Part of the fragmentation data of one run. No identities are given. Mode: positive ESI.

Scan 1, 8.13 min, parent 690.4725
690.4730/100.0
688.1436/4.3
687.8097/3.3
687.4786/11.2
687.1445/15.0
686.8056/10.6
157.1255/9.1
99.0885/2.3

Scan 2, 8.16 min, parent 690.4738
690.4737/100.0
687.8166/5.4
687.4734/4.8
687.1387/8.3
686.7997/3.0
357.0675/1.8
190.9030/2.2
177.1242/2.4
157.1268/6.9
81.0338/1.8

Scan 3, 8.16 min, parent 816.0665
816.0663/100.0
814.5510/11.3
545.3673/1.6
389.2486/3.1
291.2187/1.7
233.1745/1.8
186.1281/4.0
175.1381/5.5
117.0968/5.6

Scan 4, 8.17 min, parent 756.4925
756.4980/100.0
87.0500/9.3

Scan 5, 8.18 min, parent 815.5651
815.5643/100.0
737.4998/1.6
563.3764/1.2
284.8172/1.3
255.1572/1.3
233.1755/2.3
186.1268/3.6
175.1367/3.7
157.1073/2.2
117.0958/7.0

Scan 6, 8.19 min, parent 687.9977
686.4492/45.9
685.4341/36.3
190.9042/35.9
186.1270/45.2
157.1268/100.0
115.0806/32.7

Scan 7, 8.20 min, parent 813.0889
233.1775/75.9
215.1434/21.7
186.1285/28.8
175.1364/100.0
157.1106/21.7
117.0964/84.1
115.0806/33.3

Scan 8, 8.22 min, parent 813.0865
291.2208/33.2
233.1737/30.6
186.1235/25.5
175.1363/43.2
117.0962/100.0
115.0799/25.3

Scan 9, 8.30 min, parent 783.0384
117.0954/44.9
87.0495/100.0

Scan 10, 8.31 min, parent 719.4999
719.4932/100.0
495.2701/3.6
157.1268/4.0

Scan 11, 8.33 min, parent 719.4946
719.4949/100.0
663.4583/4.7
607.3932/7.3
551.3253/5.7
495.2646/3.1
157.1261/10.7

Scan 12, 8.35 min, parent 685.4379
685.4355/100.0
190.9073/5.0

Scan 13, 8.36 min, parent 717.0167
215.1660/24.6
157.1268/100.0

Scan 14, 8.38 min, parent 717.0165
607.3866/88.8
215.1687/66.3
157.1269/100.0

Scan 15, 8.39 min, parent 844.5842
844.5836/100.0
175.1347/3.6
117.0956/11.1

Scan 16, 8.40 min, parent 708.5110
706.8224/40.5
706.4814/39.8
706.1548/50.5
705.9614/10.7
705.4728/22.1
704.9760/18.0
704.9009/5.2
665.4687/6.3
664.4625/44.4
663.4518/100.0
663.3471/5.5
609.4063/7.6
608.3992/42.2
607.3914/85.7
554.3439/4.7
553.3388/6.2
552.3400/29.7
551.3286/87.9
497.2734/5.2
496.2736/24.7
495.2672/61.4
439.2074/9.7
429.2893/6.2
157.1269/5.2

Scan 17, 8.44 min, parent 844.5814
844.5847/100.0
186.1280/6.5
175.1367/9.0
157.1085/4.7
117.0959/6.1
99.0852/5.2

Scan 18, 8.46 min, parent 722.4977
720.4966/15.4
719.9999/15.1
719.4927/20.9
686.4380/21.1
685.4351/100.0
685.3522/4.8
665.4530/4.4
664.4587/18.1
663.4541/49.8
609.3981/4.2
608.3940/26.3
607.3926/55.6
553.3285/4.8
552.3369/19.5
551.3314/44.9
497.2695/5.4
496.2747/11.2
495.2673/45.8
495.1982/3.3
439.2073/7.5

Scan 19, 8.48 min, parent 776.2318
503.1079/5.0
447.1195/4.8
446.1264/3.3
445.1226/10.2
431.0865/2.8
430.0880/10.4
429.0877/26.8
415.0400/4.5
373.0934/12.6
372.1024/11.2
371.1042/41.3
361.0280/7.2
360.0312/8.4
359.0309/38.6
357.0693/21.7
356.0744/33.8
355.0724/100.0
341.0198/4.9
301.0649/7.1
300.0660/13.5
299.0641/50.0
298.0881/2.8
297.0841/14.2
287.0118/4.7
286.0125/3.8
285.0123/22.4
281.0519/13.4
267.0032/3.4
239.0987/3.4
225.0469/13.2
224.0661/6.0
223.0670/34.5
167.0582/13.7
149.0497/6.1
91.0618/4.0
73.0534/2.9

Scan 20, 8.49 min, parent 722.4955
720.5016/3.8
720.0010/7.0
719.4897/13.1
686.4426/19.4
685.4378/100.0
665.4728/6.0
664.4578/17.7
663.4531/39.9
609.4014/6.4
608.3961/20.5
607.3890/44.7
553.3348/4.9
552.3348/18.1
551.3310/52.0
497.2814/3.5
496.2666/12.6
495.2668/22.8
439.2079/5.5

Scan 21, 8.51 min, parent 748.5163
748.5148/100.0
663.4572/5.2
607.3869/10.7
551.3290/7.0

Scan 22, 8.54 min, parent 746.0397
607.3848/45.0
157.1272/100.0

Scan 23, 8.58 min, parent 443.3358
443.3385/100.0
402.3726/7.6
399.2401/10.2
359.0359/5.9
354.6805/6.8
353.6807/9.5
353.1844/7.9
352.6780/7.2
184.8913/5.5

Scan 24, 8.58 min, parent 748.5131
748.5143/100.0
157.1283/4.8

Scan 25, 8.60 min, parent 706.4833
706.4863/100.0
704.9641/11.2
704.4729/12.5
663.4553/18.5
608.4039/9.3
607.3907/18.2
552.3312/5.6
551.3289/19.8
495.2569/5.5
355.0744/10.6

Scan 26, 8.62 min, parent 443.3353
443.3362/100.0
399.2378/13.8
360.3272/9.9
353.6770/6.3
352.6842/7.6
341.1937/5.4
199.0776/7.7

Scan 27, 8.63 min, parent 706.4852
706.4883/100.0
704.9722/12.1
704.4673/8.9
663.4476/8.4
607.3920/7.7
552.3356/6.3
551.3274/10.7
495.2705/7.0
357.0679/6.2
356.0715/8.7
355.0749/8.9
322.2118/6.6
285.0162/5.4
175.1383/7.0
117.0956/5.9

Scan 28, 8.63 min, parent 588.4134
558.0147/100.0
496.3554/55.3
175.1369/68.5
117.0963/63.5
82.9495/48.4

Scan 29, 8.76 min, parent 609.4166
609.4161/100.0
606.4158/7.4
80.9550/5.9

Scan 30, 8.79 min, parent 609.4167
609.4152/100.0
606.4268/2.8
117.0948/4.2
115.0816/2.9
107.9720/3.5

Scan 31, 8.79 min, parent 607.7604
605.4291/100.0
605.3699/25.0
437.2005/27.1
233.1814/24.1
177.1325/26.2
175.1379/48.8
117.0940/46.7

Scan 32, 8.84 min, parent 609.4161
609.4155/100.0
429.2831/2.1
313.1992/2.4
233.1780/3.5
175.1418/2.5
117.0943/4.2
107.9736/2.4
90.9833/1.6
87.0503/1.7

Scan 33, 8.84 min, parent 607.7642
605.4189/100.0
604.4138/51.2
233.1757/48.8
175.1375/90.5
117.0959/61.0
101.0759/30.3

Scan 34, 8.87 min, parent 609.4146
609.4150/100.0
429.2796/1.6
175.1354/2.8
117.0965/2.4

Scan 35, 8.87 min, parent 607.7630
605.4197/100.0
604.4160/46.0
447.3000/33.3
233.1801/43.7
175.1379/36.8
117.0947/93.8

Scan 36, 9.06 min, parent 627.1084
625.0312/13.6
624.0367/100.0
623.0312/14.7
356.0785/16.5
355.0738/42.2
351.2301/14.4
313.2001/15.2
300.0670/12.3
299.0660/20.4
291.2239/14.7
287.0103/14.9
285.0114/20.7
225.0424/19.3
223.0682/25.4
175.1348/18.3
117.0933/20.7

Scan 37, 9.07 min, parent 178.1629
178.1631/62.1
150.1267/12.1
149.1239/100.0
148.1170/15.9
135.1103/4.0
134.1016/11.3

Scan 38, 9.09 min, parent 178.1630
178.1638/61.6
150.1265/20.9
149.1240/100.0
148.1169/33.0
136.1118/5.4
135.1069/7.3
134.1006/8.2

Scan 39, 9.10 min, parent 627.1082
625.0337/15.2
624.0369/100.0
563.3835/8.7
542.0066/10.9
540.0134/10.0
447.2918/8.0
389.2521/7.8
380.2528/9.2
371.2428/9.8
371.0970/8.8
356.0790/8.9
355.0750/17.6
299.0638/12.2
297.0812/8.8
285.0157/11.7
233.1747/12.2
223.0656/7.7
175.1374/14.4
117.0943/31.3
80.9537/8.5

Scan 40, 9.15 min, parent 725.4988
725.5019/100.0
186.1231/9.1
117.0954/12.5

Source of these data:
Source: Staphylococcus aureus
MS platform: maXis
Preparation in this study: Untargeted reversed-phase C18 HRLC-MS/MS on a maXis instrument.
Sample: medium: CA-MHB; method: RP-C18 untargeted HRLC-MS/MS, maXis
Project: UCSD U01 iARM Set01 COM01 CA-MHB Metabolomics Untargeted RP-C18
Accession: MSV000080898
